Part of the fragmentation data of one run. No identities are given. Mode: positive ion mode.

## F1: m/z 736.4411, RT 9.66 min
[116.016,2]
[130.049,3]
[144.011,2]
[161.035,1]
[162.021,24]
[163.024,3]
[164.016,1]
[164.086,1]
[165.090,52]
[166.094,8]
[170.023,2]
[179.048,64]
[180.052,5]
[181.046,2]
[184.072,3]
[187.052,2]
[189.033,2]
[203.104,1]
[205.063,1]
[205.120,3]
[206.129,1]
[233.058,21]
[234.061,2]
[235.052,2]
[245.058,2]
[247.054,1]
[290.080,3]
[291.068,2]
[292.068,2]
[308.090,100]
[309.093,12]
[310.090,4]
[428.361,7]
[429.364,1]
[485.345,1]
[605.394,2]

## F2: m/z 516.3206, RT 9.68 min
[104.049,1]
[121.102,2]
[132.043,8]
[133.046,2]
[134.058,29]
[135.061,2]
[144.057,2]
[157.106,1]
[160.038,58]
[161.042,7]
[162.054,1]
[176.075,1]
[178.049,100]
[179.053,12]
[180.057,3]
[196.059,17]
[197.063,1]
[207.170,1]
[220.064,2]
[238.071,39]
[239.075,8]
[356.253,1]
[374.267,2]
[415.310,1]
[456.303,2]
[513.353,2]

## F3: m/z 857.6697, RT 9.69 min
[218.105,5]
[253.114,5]
[283.021,10]
[357.276,13]
[358.289,5]
[393.155,7]
[393.191,4]
[395.311,23]
[397.308,5]
[466.258,7]
[466.302,28]
[467.300,10]
[478.334,6]
[485.361,100]
[486.359,28]
[487.374,14]
[499.328,5]
[502.351,7]
[855.469,6]
[855.571,8]

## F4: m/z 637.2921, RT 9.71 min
[141.065,1]
[147.116,11]
[148.117,1]
[159.078,1]
[163.014,1]
[177.056,2]
[189.164,1]
[227.048,2]
[239.047,8]
[240.043,1]
[260.990,2]
[283.109,2]
[295.110,3]
[337.023,47]
[338.027,4]
[351.174,1]
[378.050,1]
[393.084,48]
[394.090,9]
[395.094,2]
[413.053,1]
[449.147,2]
[469.115,9]
[470.117,2]
[525.178,48]
[526.182,13]
[527.198,2]
[581.121,2]
[581.242,100]
[582.242,31]
[583.250,7]
[635.473,1]

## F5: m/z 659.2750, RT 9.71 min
[177.087,3]
[181.078,2]
[279.121,3]
[335.249,2]
[349.183,3]
[357.248,2]
[370.255,2]
[425.185,2]
[559.815,3]
[656.426,2]
[657.475,2]
[659.283,100]

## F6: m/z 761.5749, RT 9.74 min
[184.072,100]
[185.075,10]
[186.078,1]
[335.258,2]
[336.257,2]
[381.298,13]
[382.300,2]
[403.281,25]
[404.282,6]
[405.288,1]
[445.294,2]
[446.297,3]
[758.572,2]
[759.565,1]

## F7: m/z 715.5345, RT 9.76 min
[101.071,2]
[120.082,2]
[133.087,2]
[144.105,2]
[166.086,5]
[167.088,1]
[177.056,2]
[184.074,2]
[203.099,2]
[209.078,2]
[235.125,2]
[295.111,2]
[303.155,2]
[323.190,2]
[335.184,2]
[335.255,100]
[336.259,28]
[339.287,2]
[391.145,1]
[399.200,2]
[399.258,1]
[400.208,2]
[401.180,2]
[401.213,2]
[401.264,3]
[403.282,36]
[404.284,14]
[405.286,3]
[405.322,2]
[415.250,2]
[415.369,2]
[478.319,2]
[625.350,2]
[712.530,2]

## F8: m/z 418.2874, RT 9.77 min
[95.084,6]
[97.066,4]
[107.085,4]
[108.042,11]
[110.057,4]
[123.111,3]
[135.114,5]
[136.038,100]
[137.041,11]
[139.113,5]
[149.135,5]
[152.032,28]
[154.048,15]
[161.132,9]
[180.028,11]
[204.061,7]
[206.082,5]
[208.062,4]
[218.083,7]
[222.074,5]
[232.095,12]
[234.105,6]
[236.090,11]
[246.110,11]
[247.240,6]
[248.133,4]
[250.102,4]
[262.142,4]
[264.118,3]
[265.251,5]
[273.222,5]
[274.224,3]
[278.139,6]
[288.162,4]
[382.280,4]
[400.286,8]

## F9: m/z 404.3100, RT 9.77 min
[103.052,7]
[107.042,3]
[109.099,2]
[119.081,2]
[120.079,100]
[121.081,7]
[131.049,5]
[149.060,6]
[166.085,32]
[167.086,4]
[188.997,2]
[204.970,3]
[316.936,3]
[347.223,2]
[384.249,2]

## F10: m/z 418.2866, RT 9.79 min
[95.085,4]
[107.082,3]
[108.043,14]
[109.100,4]
[110.058,8]
[121.100,5]
[134.024,4]
[135.115,4]
[136.038,100]
[137.041,7]
[138.053,4]
[152.034,33]
[154.048,19]
[164.033,7]
[180.029,11]
[204.063,10]
[206.080,4]
[208.059,4]
[218.082,13]
[222.077,5]
[232.096,15]
[234.108,4]
[236.089,10]
[246.112,9]
[250.108,8]
[260.129,6]
[264.121,9]
[274.142,7]
[278.137,6]
[288.158,4]
[292.153,5]
[306.168,4]
[320.182,4]
[334.199,3]
[400.281,9]
[401.288,4]

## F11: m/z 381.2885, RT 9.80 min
[91.054,8]
[95.048,33]
[96.052,10]
[109.100,11]
[113.059,100]
[117.065,5]
[118.087,6]
[129.042,8]
[133.100,8]
[135.113,19]
[145.101,11]
[207.176,7]
[257.222,6]
[285.258,6]
[303.272,18]
[321.281,22]
[378.200,6]
[379.168,6]
[379.304,6]

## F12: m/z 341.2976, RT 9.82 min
[81.068,29]
[82.069,4]
[83.086,4]
[93.056,4]
[93.070,9]
[95.047,4]
[95.084,100]
[96.084,10]
[97.076,3]
[97.099,18]
[105.048,4]
[107.083,6]
[109.100,62]
[110.102,7]
[111.115,5]
[123.113,14]
[124.123,5]
[125.003,4]
[137.128,4]
[149.131,4]
[151.150,5]
[169.986,3]
[184.075,5]
[185.097,4]
[207.206,4]
[215.021,3]
[281.294,3]

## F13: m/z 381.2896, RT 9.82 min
[93.066,5]
[95.049,55]
[95.085,9]
[100.970,4]
[103.037,8]
[105.068,5]
[107.050,7]
[107.084,6]
[109.066,5]
[109.099,8]
[111.114,3]
[113.058,100]
[114.063,7]
[119.084,5]
[121.062,4]
[121.095,7]
[123.117,5]
[131.081,7]
[135.117,6]
[149.094,5]
[151.149,4]
[153.011,5]
[161.029,3]
[163.109,4]
[173.131,4]
[187.146,4]
[194.109,4]
[207.171,7]
[221.188,9]
[222.195,3]
[225.184,4]
[239.200,6]
[269.240,3]
[303.271,6]
[321.233,4]
[321.275,4]

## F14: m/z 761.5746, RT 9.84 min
[125.019,3]
[184.072,15]
[185.076,1]
[381.296,8]
[382.302,2]
[403.281,100]
[404.284,26]
[405.288,3]

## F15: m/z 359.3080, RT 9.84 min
[77.014,2]
[77.039,5]
[79.051,10]
[81.068,22]
[82.072,2]
[83.082,3]
[93.066,5]
[94.074,3]
[95.083,100]
[96.087,6]
[97.100,12]
[98.974,3]
[109.099,61]
[110.103,8]
[111.117,11]
[123.115,26]
[124.116,2]
[137.132,7]
[138.136,3]
[151.147,3]
[165.168,3]
[221.080,2]
[263.274,3]
[281.286,7]
[282.284,4]

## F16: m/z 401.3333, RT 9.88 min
[109.062,5]
[121.062,3]
[137.058,100]
[138.062,8]
[149.095,2]
[151.074,4]
[162.066,1]
[163.074,13]
[177.090,33]
[178.092,3]
[191.105,12]
[192.110,2]

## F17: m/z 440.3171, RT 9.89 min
[105.066,5]
[125.099,3]
[137.062,4]
[145.098,4]
[158.033,100]
[159.037,8]
[159.967,4]
[160.051,7]
[161.132,3]
[165.087,3]
[171.116,3]
[175.011,4]
[176.051,4]
[192.000,3]
[193.035,3]
[195.065,5]
[197.080,4]
[199.073,22]
[200.076,5]
[209.076,3]
[215.037,4]
[217.194,3]
[218.072,3]
[225.191,3]
[227.112,3]
[235.217,3]
[243.199,3]
[295.105,3]
[305.281,76]
[306.284,12]
[307.284,3]
[315.168,3]
[334.178,3]
[335.250,3]
[422.310,7]
[438.198,6]

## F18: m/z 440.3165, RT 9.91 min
[137.058,5]
[158.033,100]
[159.039,9]
[160.049,11]
[161.051,4]
[161.130,3]
[176.043,4]
[176.985,4]
[190.996,3]
[199.074,15]
[200.080,4]
[303.266,4]
[305.281,53]
[306.288,12]
[422.320,5]
[423.312,2]
[425.303,4]

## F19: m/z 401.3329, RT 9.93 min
[109.063,5]
[121.063,2]
[137.058,100]
[138.062,8]
[149.095,3]
[151.074,4]
[162.067,1]
[163.074,11]
[164.076,1]
[177.090,31]
[178.094,3]
[191.106,10]
[192.110,1]

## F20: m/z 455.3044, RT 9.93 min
[86.031,2]
[91.055,1]
[95.083,2]
[107.084,1]
[121.101,2]
[123.040,2]
[123.119,3]
[149.134,2]
[165.090,10]
[172.982,2]
[173.020,100]
[174.021,7]
[175.034,3]
[176.110,1]
[177.090,3]
[181.051,2]
[191.029,1]
[193.088,1]
[202.088,2]
[205.090,2]
[205.116,2]
[207.130,1]
[214.039,2]
[231.142,2]
[267.124,2]
[305.283,2]
[415.272,1]
[437.305,4]
[438.317,1]

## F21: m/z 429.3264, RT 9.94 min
[95.084,8]
[107.086,6]
[109.101,9]
[110.104,7]
[123.115,7]
[124.119,6]
[135.114,13]
[137.059,7]
[147.114,7]
[149.091,9]
[149.132,15]
[151.073,35]
[163.074,8]
[163.109,7]
[163.148,9]
[165.054,9]
[165.090,100]
[166.095,11]
[167.069,40]
[177.095,19]
[179.102,9]
[189.092,6]
[189.161,19]
[190.155,6]
[191.106,19]
[192.108,5]
[193.088,15]
[203.110,12]
[203.180,7]
[205.118,7]
[209.081,5]
[219.102,8]
[219.138,9]
[221.118,7]
[253.197,6]
[328.180,8]

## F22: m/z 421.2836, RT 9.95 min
[95.084,13]
[108.040,30]
[135.113,9]
[136.038,100]
[137.058,71]
[138.065,39]
[139.071,9]
[149.060,11]
[150.064,9]
[152.035,36]
[154.049,13]
[161.060,15]
[177.090,87]
[178.094,27]
[179.097,9]
[180.028,11]
[191.103,11]
[204.062,8]
[218.084,11]
[220.096,9]
[232.094,10]
[246.114,11]
[264.124,9]
[295.194,9]
[313.204,13]
[330.221,8]
[331.213,40]
[332.217,9]
[335.203,8]
[400.287,9]
[400.331,23]
[401.296,8]
[401.332,19]
[402.343,15]
[418.290,10]
[419.298,13]

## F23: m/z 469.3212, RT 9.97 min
[107.082,4]
[137.057,3]
[172.050,7]
[175.148,4]
[177.007,4]
[187.036,100]
[188.041,6]
[188.069,5]
[189.160,3]
[190.159,5]
[207.102,4]
[209.077,4]
[213.087,4]
[223.093,4]
[293.158,3]
[319.261,16]
[453.304,4]
[467.314,3]
[469.328,22]

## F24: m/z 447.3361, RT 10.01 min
[97.097,4]
[123.080,9]
[135.082,6]
[137.095,8]
[149.095,28]
[150.064,10]
[150.099,4]
[151.033,4]
[151.074,100]
[152.080,15]
[163.112,4]
[165.090,57]
[166.092,5]
[173.097,6]
[175.112,9]
[176.081,4]
[177.089,17]
[179.107,5]
[187.112,12]
[188.125,4]
[189.095,6]
[190.099,7]
[191.106,36]
[203.108,8]
[203.139,4]
[205.120,16]
[206.117,3]
[213.127,5]
[214.136,4]
[216.116,4]
[217.119,5]
[217.169,4]
[220.140,4]
[233.151,4]
[400.333,10]
[401.340,4]

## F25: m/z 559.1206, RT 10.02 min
[77.040,12]
[145.097,12]
[159.113,16]
[207.030,15]
[208.026,16]
[209.030,16]
[223.061,100]
[224.058,45]
[225.046,96]
[226.046,32]
[227.037,83]
[228.034,23]
[243.083,12]
[267.000,13]
[281.048,20]
[283.046,26]
[285.007,65]
[286.011,42]
[287.004,47]
[288.004,43]
[299.060,75]
[300.065,36]
[301.060,85]
[302.056,36]
[305.010,15]
[315.159,12]
[337.238,15]
[346.979,13]
[355.078,22]
[356.071,44]
[357.067,100]
[358.065,42]
[359.059,18]
[373.112,12]
[557.375,15]
[557.412,21]

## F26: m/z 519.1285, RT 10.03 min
[147.065,4]
[149.046,18]
[167.054,28]
[168.059,6]
[187.152,3]
[197.074,3]
[203.105,4]
[221.083,5]
[223.063,4]
[225.043,16]
[226.047,4]
[239.093,8]
[267.006,5]
[281.053,22]
[282.050,6]
[283.028,20]
[299.024,4]
[299.062,100]
[300.061,27]
[301.067,13]
[317.077,4]
[325.223,3]
[326.965,5]
[327.964,5]
[341.018,6]
[344.979,26]
[345.980,6]
[346.976,8]
[359.028,5]
[362.991,4]
[398.999,3]
[415.039,7]
[416.034,5]
[417.017,4]
[516.404,4]
[517.399,6]

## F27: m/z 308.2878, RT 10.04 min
[83.084,24]
[91.056,23]
[95.049,88]
[98.059,100]
[105.070,27]
[109.066,94]
[109.097,43]
[121.088,22]
[123.080,33]
[123.117,36]
[154.121,61]
[182.148,32]
[184.208,62]
[197.174,24]
[210.186,30]
[210.216,23]
[217.193,25]
[218.872,26]
[234.218,24]
[235.206,26]
[236.862,25]
[252.232,88]
[253.231,40]

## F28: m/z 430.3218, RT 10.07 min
[103.053,7]
[104.055,2]
[107.047,4]
[109.101,6]
[119.087,5]
[120.079,100]
[121.082,13]
[131.048,3]
[133.102,2]
[149.061,5]
[149.093,7]
[149.132,3]
[150.069,2]
[151.073,3]
[163.110,2]
[165.084,2]
[166.086,35]
[167.090,2]
[167.144,2]
[175.148,2]
[203.176,3]
[204.183,2]
[223.093,2]
[273.938,2]
[427.329,3]

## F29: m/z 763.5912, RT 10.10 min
[178.119,1]
[184.073,15]
[185.076,2]
[236.161,3]
[250.177,5]
[309.258,3]
[337.256,2]
[355.264,4]
[357.279,4]
[373.271,3]
[379.281,100]
[380.285,23]
[381.285,2]
[403.281,1]
[407.312,46]
[408.317,11]
[409.315,2]

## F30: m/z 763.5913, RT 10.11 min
[184.072,13]
[185.076,4]
[186.078,1]
[221.175,1]
[236.160,1]
[250.177,4]
[266.162,1]
[309.259,2]
[355.264,4]
[357.277,2]
[373.272,2]
[379.281,100]
[380.284,23]
[381.287,3]
[403.286,2]
[404.287,2]
[407.249,1]
[407.312,43]
[408.314,10]
[409.320,2]

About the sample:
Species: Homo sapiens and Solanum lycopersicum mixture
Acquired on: maXis
Preparation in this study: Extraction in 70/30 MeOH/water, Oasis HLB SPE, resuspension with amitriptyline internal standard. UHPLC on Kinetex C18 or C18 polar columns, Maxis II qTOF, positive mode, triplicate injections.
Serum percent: 0
Material: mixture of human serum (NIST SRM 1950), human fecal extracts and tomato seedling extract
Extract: 70/30 methanol/water, SPE Oasis HLB
Study: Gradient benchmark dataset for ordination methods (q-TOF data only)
